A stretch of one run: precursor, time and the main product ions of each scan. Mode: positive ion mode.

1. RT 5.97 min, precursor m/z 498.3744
# m/z;rel. int.
88.082;3
144.076;3
220.089;2
236.132;100
237.136;13
393.288;3
409.283;13
410.289;4
480.363;16
481.366;5
482.377;2
495.341;2
496.359;4
498.375;77

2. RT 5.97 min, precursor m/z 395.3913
# m/z;rel. int.
86.066;65
88.082;100
95.056;12
132.076;57
133.079;14
157.078;13
209.115;14
223.130;15
235.131;15
249.147;25
250.155;17
251.162;19
308.282;26
375.297;26

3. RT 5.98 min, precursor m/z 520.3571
# m/z;rel. int.
88.081;3
105.042;2
184.052;3
337.263;3
417.291;16
418.292;6
419.303;2
433.286;100
434.289;28
435.297;9
436.306;2
461.282;3
517.321;3
520.356;21

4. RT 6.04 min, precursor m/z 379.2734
# m/z;rel. int.
81.039;7
88.083;5
95.055;4
105.041;14
142.058;4
157.077;23
183.098;5
198.113;5
209.112;6
211.127;5
250.150;6
376.296;7
377.305;16
379.272;100

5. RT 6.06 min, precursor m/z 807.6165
# m/z;rel. int.
146.958;85
379.272;100
380.277;22
449.299;37
451.312;54
453.329;98
454.330;27
599.501;26
621.485;88
622.489;46
745.484;63
746.488;35
804.556;73
805.562;47

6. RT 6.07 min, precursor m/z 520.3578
# m/z;rel. int.
88.082;4
184.054;2
337.263;3
417.289;15
418.293;5
433.286;100
434.289;30
435.296;11
436.299;2
461.280;3
520.356;20

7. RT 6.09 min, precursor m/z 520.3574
# m/z;rel. int.
184.053;3
337.262;5
417.289;16
418.294;4
419.302;2
433.286;100
434.289;28
435.299;12
461.281;3
520.357;23

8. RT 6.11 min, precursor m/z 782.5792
# m/z;rel. int.
124.974;2
184.052;100
185.055;6
207.980;6
404.286;9
415.270;2
695.524;17
696.528;9
697.535;3
708.558;2
782.585;16

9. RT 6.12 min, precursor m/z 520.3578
# m/z;rel. int.
88.083;3
154.987;2
184.052;7
337.262;10
417.289;18
418.297;5
433.286;100
434.290;29
435.302;10
436.305;3
461.282;3
520.357;16

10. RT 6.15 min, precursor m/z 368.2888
# m/z;rel. int.
67.021;3
79.023;3
81.039;9
89.012;69
91.008;4
93.041;3
95.056;11
105.041;5
106.040;22
109.074;5
121.074;3
123.090;3
320.283;100
321.286;19

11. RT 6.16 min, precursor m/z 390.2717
# m/z;rel. int.
88.082;9
107.059;9
109.075;11
195.096;13
209.113;18
221.115;12
223.131;13
227.124;20
235.130;9
241.142;17
249.150;23
251.169;14
267.160;12
390.272;100

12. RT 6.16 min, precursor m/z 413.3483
# m/z;rel. int.
81.038;5
83.054;4
88.082;5
89.012;32
95.056;11
105.042;13
106.040;41
109.072;7
122.070;9
163.125;4
320.283;100
321.285;31
368.289;14
370.301;6

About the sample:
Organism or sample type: Xerocomus spadiceus
MS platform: impact HD
Extract: methanol
Material: mushroom fruiting body tissue
Setting: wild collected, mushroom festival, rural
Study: Mount Pisgah Mushrooms 2019 Samples
